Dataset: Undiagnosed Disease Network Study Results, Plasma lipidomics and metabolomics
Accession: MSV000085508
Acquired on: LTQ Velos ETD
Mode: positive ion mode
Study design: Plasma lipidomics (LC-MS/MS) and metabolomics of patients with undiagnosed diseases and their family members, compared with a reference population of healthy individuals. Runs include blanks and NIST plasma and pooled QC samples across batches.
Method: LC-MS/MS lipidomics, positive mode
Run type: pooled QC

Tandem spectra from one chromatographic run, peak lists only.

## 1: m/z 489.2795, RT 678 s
> 471.425 (100)
> 472.355 (39)
> 480.862 (31)
> 377.156 (27)
> 317.186 (23)
> 470.677 (22)
> 401.274 (20)
> 429.264 (20)
> 359.236 (15)
> 431.237 (14)
> 454.298 (12)
> 453.181 (9)
> 445.376 (8)
> 357.170 (8)
> 319.315 (7)
> 443.389 (6)
> 385.313 (6)
> 283.224 (6)
> 269.174 (6)
> 335.270 (6)
> 298.972 (5)
> 412.272 (5)
> 415.356 (5)
> 389.270 (5)
> 413.250 (5)
> 253.123 (5)
> 457.364 (5)
> 255.086 (4)

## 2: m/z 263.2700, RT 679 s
> 132.155 (100)
> 245.163 (23)

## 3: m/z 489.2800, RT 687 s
> 471.356 (100)
> 377.113 (47)
> 480.863 (44)
> 472.260 (42)
> 317.087 (38)
> 429.244 (17)
> 431.301 (16)
> 470.450 (14)
> 454.284 (13)
> 359.283 (11)
> 401.369 (10)
> 445.254 (10)
> 335.170 (8)
> 453.339 (8)
> 415.266 (6)
> 375.138 (6)
> 385.368 (6)
> 297.232 (6)
> 443.510 (5)
> 283.196 (5)
> 455.152 (5)
> 389.352 (5)
> 357.285 (4)
> 271.050 (4)
> 413.273 (4)
> 417.203 (4)
> 255.058 (4)
> 265.215 (4)

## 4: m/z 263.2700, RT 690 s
> 132.121 (100)
> 245.145 (22)

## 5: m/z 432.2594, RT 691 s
> 415.321 (100)
> 416.243 (91)
> 373.213 (20)
> 397.286 (12)
> 398.324 (12)
> 321.051 (11)
> 345.273 (9)
> 387.460 (9)
> 375.233 (9)
> 333.280 (7)
> 293.334 (7)
> 389.182 (6)
> 323.002 (6)
> 391.250 (5)
> 312.341 (5)
> 359.372 (5)
> 305.369 (5)
> 425.083 (4)
> 311.370 (4)
> 177.216 (4)
> 141.132 (4)

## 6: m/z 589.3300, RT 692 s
> 571.442 (100)
> 572.295 (39)
> 529.367 (37)
> 459.270 (34)
> 531.358 (26)
> 570.488 (20)
> 554.275 (16)
> 553.487 (15)
> 515.210 (15)
> 501.323 (14)
> 401.159 (12)
> 543.451 (12)
> 545.326 (12)
> 329.260 (10)
> 399.312 (10)
> 527.425 (9)
> 273.174 (9)
> 255.159 (8)
> 269.104 (8)
> 513.203 (8)
> 431.327 (8)
> 457.206 (8)
> 373.266 (8)
> 489.284 (8)
> 557.284 (8)
> 195.136 (7)
> 253.146 (7)
> 512.187 (7)

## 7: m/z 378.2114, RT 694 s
> 361.174 (100)
> 360.302 (91)
> 99.072 (67)
> 114.982 (64)
> 113.056 (56)
> 248.232 (50)
> 141.178 (38)
> 157.045 (38)
> 123.069 (34)
> 111.045 (32)
> 101.086 (31)
> 318.206 (24)
> 343.161 (20)
> 142.084 (18)
> 342.276 (18)
> 137.125 (17)
> 95.134 (16)
> 85.091 (14)
> 231.108 (13)
> 195.154 (13)
> 311.120 (13)
> 171.119 (13)
> 109.097 (12)
> 155.154 (12)
> 315.207 (11)
> 319.318 (10)
> 159.093 (10)
> 121.150 (10)

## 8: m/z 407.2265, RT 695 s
> 295.098 (100)
> 389.321 (82)
> 182.985 (45)
> 347.262 (19)
> 319.279 (13)
> 349.238 (10)
> 293.120 (9)
> 390.206 (9)
> 361.377 (8)
> 371.332 (8)
> 307.183 (8)
> 388.444 (7)
> 277.147 (7)
> 345.284 (5)
> 363.235 (5)
> 137.111 (5)
> 123.107 (5)
> 235.213 (5)
> 165.109 (4)
> 237.150 (4)
> 305.248 (4)

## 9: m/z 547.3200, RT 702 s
> 529.392 (100)
> 530.298 (39)
> 487.374 (20)
> 528.409 (20)
> 417.289 (18)
> 511.283 (16)
> 489.251 (15)
> 459.338 (13)
> 512.350 (11)
> 503.430 (10)
> 473.291 (9)
> 433.337 (9)
> 447.238 (6)
> 471.255 (6)
> 377.241 (6)
> 538.310 (6)
> 389.246 (6)
> 375.248 (5)
> 431.137 (5)
> 415.228 (5)
> 305.100 (5)
> 361.281 (5)
> 485.409 (5)
> 435.290 (5)
> 263.128 (5)
> 387.364 (4)
> 470.081 (4)
> 419.258 (4)

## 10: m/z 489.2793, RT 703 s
> 335.116 (100)
> 317.105 (98)
> 204.981 (54)
> 222.991 (39)
> 291.127 (11)
> 330.245 (11)
> 104.992 (7)
> 123.080 (7)
> 137.057 (7)
> 109.101 (7)
> 197.077 (5)
> 353.129 (5)
> 329.242 (5)
> 471.420 (5)
> 187.099 (5)
> 312.141 (5)
> 265.001 (5)
> 429.296 (4)
> 278.860 (4)
> 133.085 (4)

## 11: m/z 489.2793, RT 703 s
> 471.426 (100)
> 377.073 (85)
> 317.077 (72)
> 480.829 (44)
> 472.305 (33)
> 429.268 (16)
> 470.556 (15)
> 335.209 (13)
> 401.248 (11)
> 431.274 (11)
> 453.326 (11)
> 433.274 (10)
> 445.312 (10)
> 359.229 (9)
> 454.317 (9)
> 443.371 (9)
> 329.151 (7)
> 389.314 (7)
> 283.069 (6)
> 265.005 (5)
> 375.339 (5)
> 387.053 (5)
> 391.344 (5)
> 427.358 (5)
> 415.133 (5)
> 369.165 (4)
> 331.247 (4)
> 341.118 (4)

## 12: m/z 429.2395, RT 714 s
> 411.322 (100)
> 341.075 (46)
> 369.186 (35)
> 412.275 (28)
> 311.294 (27)
> 318.957 (19)
> 383.272 (18)
> 393.408 (16)
> 355.245 (15)
> 309.301 (15)
> 299.171 (13)
> 371.301 (13)
> 313.331 (13)
> 183.098 (13)
> 317.364 (11)
> 325.267 (11)
> 385.186 (10)
> 137.116 (10)
> 209.083 (8)
> 271.230 (8)
> 329.211 (8)
> 297.233 (8)
> 394.352 (8)
> 181.085 (8)
> 283.163 (8)
> 384.363 (8)
> 255.183 (7)
> 401.442 (7)

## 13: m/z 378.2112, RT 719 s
> 360.237 (100)
> 361.172 (75)
> 99.036 (48)
> 157.102 (45)
> 97.003 (39)
> 115.068 (36)
> 141.137 (31)
> 113.089 (31)
> 343.202 (25)
> 359.286 (24)
> 123.070 (24)
> 101.030 (23)
> 111.097 (23)
> 248.146 (21)
> 170.990 (17)
> 318.164 (17)
> 342.371 (16)
> 332.387 (16)
> 155.165 (13)
> 315.140 (13)
> 311.296 (12)
> 320.236 (12)
> 190.829 (11)
> 137.131 (10)
> 131.135 (10)
> 142.184 (10)
> 231.081 (9)
> 249.118 (9)

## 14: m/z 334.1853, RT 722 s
> 317.117 (100)
> 316.202 (89)
> 101.128 (36)
> 169.083 (35)
> 299.171 (33)
> 115.115 (30)
> 171.147 (27)
> 157.189 (24)
> 167.189 (24)
> 109.145 (22)
> 113.135 (22)
> 149.086 (16)
> 111.150 (16)
> 274.223 (14)
> 155.101 (12)
> 123.104 (12)
> 141.130 (11)
> 185.153 (11)
> 288.299 (10)
> 204.238 (10)
> 139.135 (10)
> 95.128 (9)
> 317.720 (8)
> 259.241 (8)
> 131.131 (8)
> 220.123 (8)
> 289.138 (7)
> 234.216 (7)

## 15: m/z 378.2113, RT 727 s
> 360.325 (100)
> 361.214 (86)
> 99.099 (61)
> 115.145 (49)
> 248.179 (44)
> 113.055 (42)
> 157.062 (42)
> 96.985 (40)
> 141.115 (34)
> 111.135 (26)
> 101.134 (25)
> 318.207 (23)
> 123.141 (22)
> 359.677 (19)
> 95.082 (19)
> 332.366 (14)
> 336.417 (13)
> 139.115 (11)
> 171.119 (10)
> 247.180 (9)
> 213.235 (9)
> 287.301 (9)
> 127.100 (9)
> 129.143 (9)
> 369.404 (9)
> 295.135 (9)
> 191.067 (9)
> 159.173 (8)

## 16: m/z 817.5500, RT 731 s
> 632.334 (100)
> 576.324 (67)
> 688.383 (23)
> 219.188 (7)

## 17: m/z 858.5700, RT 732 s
> 840.808 (100)
> 728.580 (47)
> 798.318 (44)
> 841.702 (42)
> 828.835 (27)
> 640.389 (23)
> 849.862 (22)
> 670.479 (22)
> 800.349 (21)
> 606.266 (21)
> 839.989 (20)
> 773.493 (18)
> 822.253 (17)
> 770.587 (17)
> 801.164 (16)
> 814.446 (15)
> 740.587 (15)
> 823.625 (15)
> 805.547 (14)
> 712.346 (14)
> 381.307 (14)
> 333.155 (14)
> 644.570 (13)
> 598.420 (13)
> 747.796 (12)
> 560.460 (12)
> 679.238 (11)
> 626.525 (11)

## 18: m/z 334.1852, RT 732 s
> 317.167 (100)
> 316.264 (57)
> 169.156 (26)
> 171.156 (26)
> 101.117 (25)
> 157.192 (24)
> 115.109 (21)
> 97.134 (21)
> 109.048 (20)
> 113.132 (19)
> 149.061 (17)
> 299.145 (16)
> 167.177 (14)
> 298.065 (11)
> 111.069 (10)
> 204.171 (10)
> 203.145 (10)
> 274.075 (9)
> 123.028 (9)
> 271.117 (8)
> 257.245 (8)
> 258.931 (8)
> 95.041 (7)
> 131.141 (7)
> 139.113 (7)
> 127.124 (7)
> 290.221 (6)
> 153.168 (6)

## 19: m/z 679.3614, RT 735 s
> 661.429 (100)
> 549.394 (63)
> 662.581 (52)
> 619.457 (45)
> 451.259 (41)
> 321.336 (33)
> 604.901 (31)
> 565.416 (30)
> 605.519 (30)
> 235.007 (27)
> 591.326 (26)
> 434.341 (25)
> 491.308 (23)
> 295.243 (23)
> 558.172 (22)
> 489.766 (21)
> 481.430 (20)
> 337.256 (20)
> 219.155 (19)
> 533.484 (19)
> 620.508 (19)
> 592.171 (18)
> 209.224 (18)
> 425.120 (18)
> 423.074 (18)
> 371.996 (16)
> 617.466 (15)
> 621.205 (15)

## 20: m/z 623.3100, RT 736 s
> 623.316 (100)
> 434.157 (53)
> 433.153 (37)
> 435.159 (11)
> 244.997 (7)
> 377.091 (7)
> 378.094 (6)
> 147.117 (6)
> 148.120 (4)
> 295.109 (3)
> 566.250 (3)
> 321.028 (3)
> 296.112 (2)
> 189.164 (2)
> 239.046 (2)

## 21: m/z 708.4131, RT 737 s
> 621.282 (100)
> 623.094 (17)
> 690.390 (13)
> 691.368 (12)
> 578.424 (12)
> 648.301 (9)
> 201.212 (8)
> 448.496 (7)
> 673.446 (6)
> 663.866 (5)
> 661.632 (5)
> 542.339 (5)
> 381.751 (5)
> 289.212 (5)
> 593.437 (5)
> 409.204 (5)
> 671.596 (5)
> 239.139 (5)
> 630.098 (5)
> 604.289 (4)
> 577.429 (4)
> 493.076 (4)
> 678.415 (4)

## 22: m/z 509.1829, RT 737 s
> 453.142 (100)
> 223.031 (12)
> 279.099 (8)
> 397.059 (4)

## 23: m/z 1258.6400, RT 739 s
> 948.729 (100)
> 1111.698 (99)
> 727.530 (79)
> 1242.032 (76)
> 299.779 (72)
> 676.583 (48)
> 636.826 (46)
> 1145.052 (43)
> 1137.691 (42)
> 1200.985 (42)
> 783.887 (41)
> 720.576 (39)
> 1206.917 (36)
> 538.341 (36)
> 926.417 (32)
> 1002.382 (32)
> 1084.599 (30)
> 810.557 (29)
> 800.361 (29)
> 1170.934 (28)
> 1088.580 (26)
> 637.605 (24)
> 539.553 (23)
> 620.457 (21)
> 1067.306 (20)
> 900.259 (18)
> 823.660 (17)
> 1214.920 (17)

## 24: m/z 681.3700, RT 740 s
> 622.383 (100)
> 621.372 (32)
> 663.463 (23)
> 551.457 (19)
> 500.573 (18)
> 262.324 (13)
> 662.324 (9)
> 437.249 (9)
> 549.387 (9)
> 623.272 (9)
> 593.416 (9)
> 465.380 (7)
> 639.472 (7)
> 501.708 (6)
> 625.483 (6)
> 518.844 (6)
> 409.281 (6)
> 449.356 (6)
> 323.140 (6)
> 451.262 (6)
> 664.563 (6)
> 307.164 (6)
> 607.519 (5)
> 309.199 (5)
> 535.424 (5)
> 463.319 (5)
> 620.383 (5)
> 381.065 (4)

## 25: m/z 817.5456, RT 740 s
> 632.295 (100)
> 576.312 (63)
> 688.469 (24)
> 219.185 (7)
> 687.591 (4)

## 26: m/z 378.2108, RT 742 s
> 361.188 (100)
> 360.252 (95)
> 99.049 (78)
> 157.079 (52)
> 113.051 (43)
> 248.117 (41)
> 97.061 (39)
> 115.024 (39)
> 111.084 (32)
> 123.134 (29)
> 141.018 (28)
> 322.141 (28)
> 101.083 (27)
> 231.060 (16)
> 155.150 (15)
> 95.057 (15)
> 195.165 (14)
> 343.245 (14)
> 321.062 (14)
> 318.230 (14)
> 109.150 (12)
> 332.284 (12)
> 131.042 (12)
> 191.203 (12)
> 142.118 (11)
> 137.067 (10)
> 169.133 (10)
> 171.036 (10)

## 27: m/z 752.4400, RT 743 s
> 735.613 (100)
> 734.553 (67)
> 692.589 (58)
> 717.574 (55)
> 621.185 (55)
> 733.845 (52)
> 694.354 (51)
> 622.285 (46)
> 744.193 (44)
> 691.751 (33)
> 631.246 (31)
> 743.576 (31)
> 508.298 (26)
> 389.951 (26)
> 684.332 (25)
> 510.260 (21)
> 519.135 (20)
> 652.412 (20)
> 579.375 (20)
> 522.357 (20)
> 638.156 (19)
> 677.482 (19)
> 664.474 (19)
> 721.398 (19)
> 564.418 (17)
> 706.306 (17)
> 506.366 (17)
> 578.258 (16)

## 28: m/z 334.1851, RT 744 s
> 317.231 (100)
> 279.088 (87)
> 243.217 (51)
> 271.229 (31)
> 277.194 (24)
> 275.262 (20)
> 223.147 (14)
> 247.169 (11)
> 205.161 (10)
> 195.215 (9)
> 215.179 (8)
> 299.246 (8)
> 123.166 (8)
> 318.215 (7)
> 281.252 (7)
> 289.155 (6)
> 235.201 (6)
> 181.189 (5)
> 193.100 (5)
> 231.269 (4)
> 249.066 (4)
> 151.152 (4)
> 283.251 (4)

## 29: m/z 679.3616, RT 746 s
> 662.531 (100)
> 661.488 (68)
> 619.373 (49)
> 605.319 (41)
> 407.242 (35)
> 533.386 (28)
> 567.318 (27)
> 305.276 (26)
> 393.186 (25)
> 549.393 (24)
> 479.214 (21)
> 581.278 (20)
> 548.682 (19)
> 423.320 (19)
> 621.026 (18)
> 323.148 (17)
> 579.361 (16)
> 437.339 (15)
> 591.423 (15)
> 365.198 (14)
> 359.258 (14)
> 547.420 (14)
> 519.481 (14)
> 627.443 (13)
> 301.151 (13)
> 361.162 (13)
> 644.277 (13)
> 585.129 (13)

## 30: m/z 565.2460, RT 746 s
> 509.183 (100)
> 335.185 (19)
> 271.232 (9)
> 547.326 (9)
> 453.113 (7)
> 279.096 (5)
> 548.304 (4)
> 241.271 (4)

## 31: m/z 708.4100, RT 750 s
> 691.483 (100)
> 690.480 (77)
> 648.318 (42)
> 650.514 (35)
> 578.435 (28)
> 663.719 (24)
> 689.497 (23)
> 673.363 (20)
> 577.401 (18)
> 672.372 (17)
> 464.334 (15)
> 632.633 (15)
> 647.362 (15)
> 634.411 (15)
> 576.375 (13)
> 664.854 (13)
> 518.327 (12)
> 662.544 (12)
> 651.428 (12)
> 621.241 (11)
> 463.470 (11)
> 649.460 (10)
> 489.739 (10)
> 547.112 (10)
> 534.401 (9)
> 696.845 (9)
> 699.753 (9)
> 501.371 (9)

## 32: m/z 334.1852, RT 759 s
> 317.128 (100)
> 316.252 (54)
> 169.091 (31)
> 101.003 (28)
> 171.101 (26)
> 99.119 (18)
> 113.051 (18)
> 149.110 (17)
> 155.166 (16)
> 167.123 (16)
> 115.109 (15)
> 299.147 (14)
> 123.097 (12)
> 111.085 (11)
> 157.149 (11)
> 141.082 (10)
> 274.277 (10)
> 241.149 (10)
> 306.236 (9)
> 139.160 (8)
> 127.087 (8)
> 271.269 (6)
> 187.151 (6)
> 288.231 (6)
> 215.074 (6)
> 290.298 (6)
> 125.008 (6)
> 243.161 (6)

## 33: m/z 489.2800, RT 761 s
> 471.391 (100)
> 480.869 (41)
> 472.348 (41)
> 377.205 (36)
> 433.233 (23)
> 429.300 (23)
> 317.198 (22)
> 445.226 (15)
> 453.504 (14)
> 431.327 (11)
> 401.291 (10)
> 359.292 (8)
> 298.868 (7)
> 357.283 (6)
> 454.440 (6)
> 415.360 (6)
> 123.152 (5)
> 375.134 (5)
> 373.281 (5)
> 443.512 (5)
> 255.200 (5)
> 407.189 (5)
> 480.077 (4)
> 383.253 (4)
> 253.274 (4)
> 414.435 (4)
> 335.285 (4)
> 343.378 (4)

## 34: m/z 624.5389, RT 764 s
> 467.350 (100)
> 327.186 (59)
> 607.496 (24)
> 273.172 (10)
> 177.084 (7)
> 221.113 (7)
> 133.045 (6)
> 466.700 (5)

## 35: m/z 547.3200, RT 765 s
> 133.086 (100)
> 123.116 (97)
> 99.043 (89)
> 95.085 (84)
> 109.101 (81)
> 123.081 (79)
> 97.064 (65)
> 123.041 (58)
> 528.518 (54)
> 255.121 (53)
> 151.148 (46)
> 121.100 (44)
> 135.116 (43)
> 115.074 (42)
> 137.057 (40)
> 404.698 (40)
> 267.120 (39)
> 109.064 (39)
> 111.116 (37)
> 463.517 (36)
> 264.323 (35)
> 120.032 (34)
> 506.573 (34)
> 279.700 (32)
> 332.917 (31)
> 342.330 (30)
> 172.148 (29)

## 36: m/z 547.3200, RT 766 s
> 529.444 (100)
> 530.325 (48)
> 528.564 (33)
> 417.343 (28)
> 511.412 (16)
> 487.485 (15)
> 489.372 (14)
> 459.373 (11)
> 503.270 (10)
> 538.284 (9)
> 512.340 (8)
> 501.320 (8)
> 486.884 (7)
> 473.379 (7)
> 415.286 (6)
> 471.363 (5)
> 433.199 (5)
> 361.275 (5)
> 488.584 (5)
> 539.045 (5)
> 375.139 (4)
> 401.278 (4)
> 259.189 (4)

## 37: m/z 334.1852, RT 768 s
> 317.156 (100)
> 316.217 (74)
> 171.124 (37)
> 113.069 (32)
> 149.064 (25)
> 101.051 (24)
> 215.137 (20)
> 169.140 (19)
> 115.063 (19)
> 299.227 (17)
> 274.099 (17)
> 99.128 (14)
> 109.087 (14)
> 123.140 (14)
> 167.139 (12)
> 155.140 (10)
> 157.137 (9)
> 271.226 (9)
> 298.334 (8)
> 288.225 (8)
> 187.165 (7)
> 204.251 (7)
> 131.136 (7)
> 111.088 (6)
> 257.281 (6)
> 249.057 (6)
> 151.148 (6)
> 165.079 (5)

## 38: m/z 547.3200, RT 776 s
> 529.394 (100)
> 530.255 (50)
> 528.409 (37)
> 487.130 (20)
> 417.261 (18)
> 459.278 (14)
> 489.226 (13)
> 538.327 (10)
> 511.578 (9)
> 503.283 (9)
> 512.287 (8)
> 473.228 (7)
> 265.286 (6)
> 501.390 (6)
> 485.047 (5)
> 515.323 (5)
> 405.321 (5)
> 433.299 (5)
> 415.193 (5)
> 447.291 (5)
> 359.166 (5)
> 435.282 (5)
> 469.398 (5)
> 445.296 (5)
> 329.270 (4)
> 227.164 (4)
> 377.293 (4)

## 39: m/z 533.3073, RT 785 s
> 515.344 (100)
> 516.440 (31)
> 473.265 (29)
> 524.804 (28)
> 403.136 (21)
> 497.363 (21)
> 475.368 (20)
> 445.350 (11)
> 489.204 (9)
> 459.197 (9)
> 498.244 (9)
> 522.097 (7)
> 457.369 (7)
> 487.484 (5)
> 419.376 (5)
> 525.428 (5)
> 471.411 (5)
> 329.111 (5)
> 267.228 (4)
> 293.248 (4)
> 197.214 (4)
> 527.455 (4)
> 359.011 (4)
> 469.876 (4)
> 349.108 (4)
> 415.119 (4)
> 385.251 (4)

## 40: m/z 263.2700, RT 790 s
> 132.124 (100)
> 245.152 (24)

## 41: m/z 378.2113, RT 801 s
> 360.391 (100)
> 361.291 (97)
> 115.072 (61)
> 157.042 (46)
> 248.117 (42)
> 113.075 (40)
> 141.155 (39)
> 111.151 (37)
> 359.677 (27)
> 123.064 (25)
> 109.091 (25)
> 101.105 (23)
> 318.054 (21)
> 343.258 (18)
> 290.206 (16)
> 195.185 (14)
> 137.163 (13)
> 231.144 (13)
> 289.227 (11)
> 336.239 (10)
> 142.148 (9)
> 159.157 (9)
> 320.167 (9)
> 85.107 (9)
> 155.060 (9)
> 327.217 (8)
> 246.016 (8)
> 192.030 (8)

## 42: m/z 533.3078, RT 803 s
> 515.432 (100)
> 524.852 (52)
> 516.313 (45)
> 473.331 (32)
> 403.284 (29)
> 475.353 (20)
> 497.471 (19)
> 445.324 (14)
> 498.379 (11)
> 472.651 (9)
> 419.300 (8)
> 457.346 (8)
> 471.400 (7)
> 343.227 (7)
> 514.399 (7)
> 433.384 (7)
> 417.473 (7)
> 255.149 (7)
> 489.257 (7)
> 327.400 (7)
> 474.575 (6)
> 431.398 (6)
> 347.210 (6)
> 521.829 (6)
> 470.358 (5)
> 123.096 (5)
> 456.238 (5)
> 289.261 (5)

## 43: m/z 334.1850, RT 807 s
> 317.176 (100)
> 316.265 (52)
> 101.121 (38)
> 97.088 (36)
> 113.103 (36)
> 171.125 (27)
> 169.114 (23)
> 157.087 (23)
> 99.047 (21)
> 123.083 (20)
> 299.172 (18)
> 215.181 (17)
> 111.120 (14)
> 167.150 (13)
> 149.099 (11)
> 298.096 (11)
> 288.261 (10)
> 274.238 (10)
> 125.098 (9)
> 131.137 (9)
> 292.195 (7)
> 155.129 (7)
> 250.104 (6)
> 259.150 (5)
> 153.131 (5)
> 139.101 (5)
> 243.094 (5)
> 181.099 (5)

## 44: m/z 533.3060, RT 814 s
> 515.286 (100)
> 524.884 (50)
> 516.263 (36)
> 473.194 (26)
> 403.219 (21)
> 475.254 (21)
> 497.450 (15)
> 445.345 (8)
> 521.876 (8)
> 487.526 (8)
> 457.255 (7)
> 417.197 (7)
> 498.349 (7)
> 361.240 (7)
> 389.214 (7)
> 489.383 (6)
> 433.379 (6)
> 459.297 (5)
> 255.177 (5)
> 431.386 (5)
> 343.242 (5)
> 419.230 (5)
> 456.205 (5)
> 401.162 (5)
> 471.268 (5)
> 287.202 (5)
> 329.186 (5)
> 319.304 (4)

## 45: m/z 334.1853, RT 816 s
> 317.215 (100)
> 316.235 (71)
> 101.108 (31)
> 97.108 (29)
> 171.123 (22)
> 99.083 (21)
> 115.085 (17)
> 274.243 (16)
> 204.075 (15)
> 109.059 (15)
> 149.036 (14)
> 111.116 (14)
> 167.081 (13)
> 141.081 (13)
> 157.092 (13)
> 299.138 (12)
> 215.254 (12)
> 127.122 (11)
> 169.160 (10)
> 155.183 (8)
> 257.135 (8)
> 123.077 (8)
> 288.247 (7)
> 131.119 (6)
> 246.266 (6)
> 283.242 (6)
> 250.232 (6)
> 187.026 (5)

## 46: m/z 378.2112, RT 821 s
> 360.280 (100)
> 361.235 (63)
> 99.024 (56)
> 157.035 (47)
> 248.187 (38)
> 97.136 (36)
> 113.045 (34)
> 111.125 (29)
> 123.103 (27)
> 101.029 (27)
> 115.074 (26)
> 141.067 (23)
> 318.209 (22)
> 343.195 (20)
> 95.126 (17)
> 159.064 (16)
> 320.209 (14)
> 359.347 (13)
> 155.138 (13)
> 139.160 (12)
> 142.125 (12)
> 289.243 (12)
> 230.784 (11)
> 220.215 (10)
> 290.215 (10)
> 84.982 (9)
> 195.082 (8)
> 171.110 (8)

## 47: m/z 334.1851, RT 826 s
> 317.114 (100)
> 316.185 (67)
> 169.105 (35)
> 171.102 (28)
> 299.175 (26)
> 113.045 (25)
> 157.006 (23)
> 115.126 (18)
> 97.077 (17)
> 109.041 (16)
> 215.145 (16)
> 123.093 (15)
> 111.122 (12)
> 141.143 (11)
> 204.191 (11)
> 274.262 (11)
> 298.257 (11)
> 127.138 (9)
> 288.360 (8)
> 276.313 (8)
> 167.151 (7)
> 187.046 (7)
> 125.115 (6)
> 163.123 (6)
> 131.124 (6)
> 278.211 (6)
> 289.304 (6)
> 283.219 (5)

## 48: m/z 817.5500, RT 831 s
> 282.991 (100)
> 557.440 (33)
> 535.509 (32)
> 687.451 (24)
> 799.605 (21)
> 757.422 (17)
> 800.689 (14)
> 759.425 (7)
> 798.886 (6)
> 575.566 (6)
> 515.312 (6)
> 547.248 (6)
> 645.586 (6)
> 743.890 (5)
> 399.211 (4)
> 758.410 (4)
> 327.294 (4)
> 459.311 (4)
> 729.532 (4)

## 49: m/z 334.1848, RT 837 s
> 317.253 (100)
> 316.286 (85)
> 101.092 (32)
> 171.115 (25)
> 157.142 (22)
> 149.125 (22)
> 109.120 (21)
> 215.161 (20)
> 115.147 (20)
> 169.123 (19)
> 274.229 (19)
> 99.059 (18)
> 298.304 (14)
> 167.119 (14)
> 299.128 (13)
> 165.109 (10)
> 123.074 (10)
> 111.090 (9)
> 187.180 (8)
> 306.226 (8)
> 288.270 (7)
> 271.161 (7)
> 125.055 (6)
> 267.182 (6)
> 257.175 (6)
> 150.162 (6)
> 243.163 (5)
> 131.059 (5)

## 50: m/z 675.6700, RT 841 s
> 184.073 (100)
> 185.077 (29)
> 186.077 (14)

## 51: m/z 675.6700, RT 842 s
> 338.380 (100)
> 184.058 (30)
> 185.072 (13)
> 657.555 (10)
> 186.070 (5)
